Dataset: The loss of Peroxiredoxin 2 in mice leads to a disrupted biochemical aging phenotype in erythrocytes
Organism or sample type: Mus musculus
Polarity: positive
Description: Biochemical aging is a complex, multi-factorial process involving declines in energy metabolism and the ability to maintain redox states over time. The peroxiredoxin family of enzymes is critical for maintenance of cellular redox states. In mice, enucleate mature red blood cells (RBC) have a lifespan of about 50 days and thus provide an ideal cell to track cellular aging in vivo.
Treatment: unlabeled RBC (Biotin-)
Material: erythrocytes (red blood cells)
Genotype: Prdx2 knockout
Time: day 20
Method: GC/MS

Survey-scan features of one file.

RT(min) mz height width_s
10.64 117.1 1.5e5 2
10.64 148.1 1.3e5 1
10.64 285.2 1.2e5 1
10.64 146.5 1.2e5 2
10.64 216.3 8.4e4 1
10.64 299.2 8.2e4 4
10.64 116.2 7.8e4 2
10.64 286.1 7.2e4 1
10.64 231.1 7.0e4 1
10.64 128.9 2.3e5 2
10.64 72.1 1.3e5 2
10.64 175.0 7.3e4 1
10.66 76.0 8.4e4 3
10.67 206.6 1.5e5 1
10.67 209.0 7.3e4 1
10.68 208.2 1.7e5 3
10.68 96.2 7.4e4 2
10.71 254.0 1.9e5 1
10.71 254.5 1.0e5 2
10.72 153.3 1.3e5 1
10.73 214.3 2.5e5 1
10.73 114.9 1.9e5 2
10.73 217.3 1.6e5 1
10.73 102.1 1.6e5 2
10.73 191.1 1.5e5 1
10.73 140.0 1.4e5 1
10.73 145.0 1.3e5 2
10.73 314.6 1.2e5 1
10.73 84.1 1.1e5 2
10.73 57.1 1.0e5 1
10.73 55.1 1.0e5 1
10.73 204.3 9.7e4 2
10.73 85.2 9.5e4 2
10.73 169.2 8.7e4 1
10.73 168.2 8.5e4 1
10.73 170.2 8.4e4 1
10.73 99.2 7.8e4 1
10.73 56.1 7.1e4 1
10.73 220.2 7.0e4 1
10.73 68.1 7.0e4 1
10.73 83.1 6.6e4 2
10.73 155.1 3.5e5 1
10.73 59.1 3.4e5 1
10.73 200.2 3.3e5 2
10.73 88.1 3.0e5 1
10.73 176.2 2.9e5 1
10.73 130.1 2.9e5 1
10.73 114.1 2.7e5 1
10.73 218.2 2.4e5 1
10.73 129.2 2.4e5 1
10.73 133.1 2.2e5 1
10.73 172.1 2.2e5 1
10.73 131.1 2.1e5 1
10.73 115.1 2.1e5 1
10.73 202.3 2.0e5 1
10.73 315.3 2.0e5 1
10.73 148.2 2.0e5 2
10.73 117.1 1.9e5 1
10.73 229.3 1.9e5 1
10.73 132.1 1.7e5 1
10.73 71.3 1.6e5 1
10.73 77.0 1.5e5 2
10.73 201.2 1.4e5 1
10.73 186.3 1.4e5 1
10.73 126.1 1.4e5 1
10.73 69.1 1.4e5 1
10.73 149.2 1.3e5 1
10.73 142.2 1.3e5 1
10.73 151.1 1.3e5 2
10.73 215.3 1.2e5 1
10.73 112.1 1.2e5 1
10.73 434.3 1.2e5 1
10.73 82.1 1.1e5 1
10.73 227.2 1.1e5 1
10.73 219.3 1.1e5 1
10.73 101.2 1.0e5 1
10.73 87.1 9.8e4 1
10.73 216.3 9.8e4 2
10.73 127.0 8.5e4 2
10.73 103.1 8.2e4 1
10.73 116.1 7.9e4 2
10.73 98.1 7.7e4 2
10.73 70.2 7.6e4 1
10.73 190.3 7.5e4 2
10.73 67.0 7.1e4 1
10.73 81.1 6.8e4 1
10.73 96.2 6.7e4 1
10.73 329.3 1.3e5 1
10.73 160.3 9.8e4 1
10.73 76.1 7.9e4 2
10.73 95.0 7.1e4 2
10.74 206.2 9.3e4 2
10.75 193.1 6.9e4 4
10.76 146.6 1.2e5 3
10.76 281.0 1.3e5 3
10.76 189.2 1.2e5 1
10.76 282.2 6.4e4 3
10.77 191.3 1.8e5 2
10.77 190.4 1.4e5 2
10.77 221.2 1.1e5 2
10.77 133.0 9.8e4 1
10.77 281.2 1.6e5 1
10.77 205.5 7.8e4 2
10.78 72.7 2.5e5 2
10.79 209.1 8.1e4 7
10.80 206.6 1.6e5 3
10.81 76.8 9.0e4 5
10.81 131.2 7.3e4 1
10.82 218.2 1.4e5 1
10.85 146.5 8.2e4 2
10.87 72.3 1.1e5 3
10.87 103.1 7.7e4 2
10.91 206.3 1.1e5 3
10.92 133.1 9.0e4 3
10.92 76.8 6.7e4 2
10.92 74.5 1.1e5 2
10.94 299.2 1.0e5 2
10.95 217.1 8.5e4 1
10.95 76.0 6.5e4 1
10.98 293.2 9.8e4 1
10.99 221.2 3.5e5 1
10.99 130.1 3.2e5 1
10.99 317.1 3.0e5 1
10.99 71.2 2.9e5 1
10.99 220.2 2.8e5 1
10.99 101.1 2.7e5 1
10.99 132.2 2.6e5 1
10.99 232.2 2.5e5 1
10.99 307.3 2.5e5 1
10.99 157.1 2.4e5 1
10.99 187.4 2.4e5 1
10.99 292.2 2.3e5 1
10.99 345.2 2.1e5 1
10.99 229.1 2.0e5 1
10.99 89.1 1.9e5 1
10.99 320.3 1.8e5 1
10.99 318.2 1.8e5 1
10.99 169.1 1.7e5 2
10.99 214.2 1.7e5 2
10.99 271.2 1.5e5 1
10.99 102.1 1.5e5 1
10.99 346.2 1.5e5 1
10.99 435.3 1.4e5 2
10.99 332.2 1.4e5 1
10.99 55.1 1.4e5 1
10.99 303.3 1.4e5 1
10.99 331.2 1.3e5 1
10.99 163.2 1.3e5 2
10.99 113.1 1.2e5 1
10.99 302.7 1.2e5 1
10.99 177.1 1.2e5 1
10.99 70.2 1.1e5 1
10.99 198.3 1.1e5 1
10.99 141.3 1.1e5 1
10.99 344.1 8.7e4 1
10.99 436.2 8.2e4 1
10.99 58.1 7.9e4 1
10.99 87.1 7.6e4 1
10.99 242.2 7.3e4 2
10.99 88.1 7.3e4 1
10.99 160.8 7.2e4 1
10.99 255.2 7.1e4 1
10.99 200.4 2.3e5 1
10.99 230.3 2.0e5 1
10.99 304.7 1.9e5 1
10.99 156.7 1.6e5 2
10.99 233.2 1.5e5 1
10.99 127.9 1.5e5 2
10.99 144.8 1.4e5 1
10.99 77.1 1.4e5 3
10.99 115.1 1.3e5 1
10.99 142.4 1.3e5 1
10.99 186.6 1.3e5 2
10.99 144.1 1.2e5 1
10.99 159.3 1.1e5 1
10.99 175.2 1.0e5 2
10.99 69.1 1.0e5 2
10.99 155.2 1.0e5 1
10.99 99.1 8.0e4 1
10.99 257.2 7.9e4 2
10.99 213.4 7.7e4 3
10.99 100.3 7.7e4 2
10.99 290.1 7.5e4 1
10.99 81.2 7.2e4 1
10.99 162.4 7.2e4 2
10.99 185.1 7.2e4 1
10.99 272.3 7.1e4 1
10.99 84.9 6.4e4 1
10.99 57.1 6.4e4 2
11.00 344.8 1.1e5 1
11.01 96.1 6.6e4 3
11.04 191.1 1.4e5 2
11.04 205.2 1.1e5 1
11.04 203.2 8.5e4 1
11.04 221.1 7.2e4 1
11.05 148.2 1.1e5 2
11.08 281.3 1.0e5 2
11.09 281.0 8.1e4 2
11.09 68.9 6.9e4 3
11.10 72.5 1.2e5 2
